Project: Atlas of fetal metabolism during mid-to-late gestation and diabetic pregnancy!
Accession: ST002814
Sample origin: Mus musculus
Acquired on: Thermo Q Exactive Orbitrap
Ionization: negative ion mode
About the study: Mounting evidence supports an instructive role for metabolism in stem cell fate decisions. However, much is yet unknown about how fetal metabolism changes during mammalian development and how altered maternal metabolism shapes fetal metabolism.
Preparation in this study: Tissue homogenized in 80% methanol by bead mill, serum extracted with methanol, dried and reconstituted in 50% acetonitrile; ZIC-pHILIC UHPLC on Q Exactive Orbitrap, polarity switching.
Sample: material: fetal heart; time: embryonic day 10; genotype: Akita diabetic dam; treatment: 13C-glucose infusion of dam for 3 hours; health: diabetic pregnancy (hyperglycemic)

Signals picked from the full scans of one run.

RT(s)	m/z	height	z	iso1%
340	432.1053	2.1e4	-	-
340	305.0005	2.0e4	-	-
340	286.9904	1.9e4	-	-
340	223.0231	1.7e4	-	-
340	149.0592	1.7e4	-	-
343	443.1053	1.2e5	1	20
343	152.5330	9.6e4	-	-
343	173.0552	8.1e4	-	-
343	379.0996	7.9e4	-	-
343	231.1226	6.6e4	-	-
343	329.0865	5.6e4	-	-
343	267.0500	4.8e4	-	-
343	436.1313	4.8e4	-	-
343	261.0112	4.7e4	-	-
343	116.0578	3.8e4	-	-
343	598.1430	3.1e4	-	-
343	121.0322	3.0e4	-	-
343	438.1381	2.9e4	-	-
343	375.0210	2.5e4	-	-
343	279.0975	2.3e4	-	-
343	326.9829	2.2e4	-	-
343	250.1438	1.8e4	-	-
343	222.0146	1.5e4	-	-
347	233.0767	1.3e5	1	15
347	373.0013	1.2e5	-	-
347	93.0436	1.2e5	-	-
347	155.0099	9.0e4	-	-
347	182.9364	8.2e4	-	-
347	398.0986	4.3e4	-	-
347	547.2805	4.3e4	-	-
347	193.0340	4.2e4	-	-
347	125.0956	3.3e4	-	-
347	151.0245	3.1e4	-	-
347	377.1400	3.1e4	-	-
347	184.9324	2.7e4	-	-
347	156.1014	2.1e4	-	-
347	209.0780	1.9e4	-	-
347	241.0495	1.6e4	-	-
347	380.9872	1.6e4	-	-
347	160.0599	1.5e4	-	-
347	255.0864	1.4e4	-	-
350	124.0057	2.6e5	-	-
350	480.1381	1.3e5	1	14
350	239.5655	1.1e5	-	-
350	215.0546	9.1e4	-	-
350	143.0446	7.5e4	-	-
350	356.0908	6.6e4	-	-
350	165.0753	5.5e4	-	-
350	184.9663	4.5e4	-	-
350	294.9922	3.8e4	-	-
350	312.1011	3.1e4	-	-
350	171.0761	2.8e4	-	-
350	230.0091	2.7e4	-	-
350	138.0292	2.2e4	-	-
350	187.0347	1.8e4	-	-
350	238.0934	1.6e4	-	-
350	239.0914	1.3e4	-	-
350	238.0709	1.2e4	-	-
353	143.0333	1.7e5	-	-
353	296.0723	1.4e5	-	-
353	374.1012	1.1e5	1	21
353	152.0198	9.0e4	-	-
353	206.0453	8.2e4	-	-
353	250.0355	7.5e4	-	-
353	168.0763	5.3e4	-	-
353	187.1072	5.1e4	-	-
353	283.0770	3.3e4	-	-
353	114.0583	3.2e4	-	-
353	192.0864	3.0e4	-	-
353	175.0709	3.0e4	-	-
353	420.1422	2.7e4	-	-
353	284.0139	2.5e4	-	-
353	205.0813	2.5e4	-	-
353	121.0325	2.5e4	-	-
353	364.0822	2.5e4	-	-
353	189.0029	2.5e4	-	-
353	215.0459	2.2e4	-	-
353	106.0210	2.0e4	-	-
353	182.0194	2.0e4	-	-
353	231.0046	1.9e4	-	-
353	195.0286	1.8e4	-	-
353	110.0343	1.7e4	-	-
353	225.0754	1.7e4	-	-
353	272.0178	1.6e4	-	-
353	125.0340	1.6e4	-	-
353	203.0195	1.5e4	-	-
353	116.9269	1.5e4	-	-
353	261.0969	1.5e4	-	-
356	132.0286	2.1e5	-	-
356	128.0086	1.9e5	-	-
356	402.0917	8.2e4	-	-
356	352.0633	6.4e4	-	-
356	245.1021	3.4e4	-	-
356	173.0187	3.3e4	-	-
356	405.1025	3.1e4	-	-
356	784.1470	3.0e4	-	-
356	258.1812	2.7e4	-	-
356	424.0739	1.9e4	-	-
356	613.1781	1.9e4	-	-
356	222.0259	1.8e4	-	-
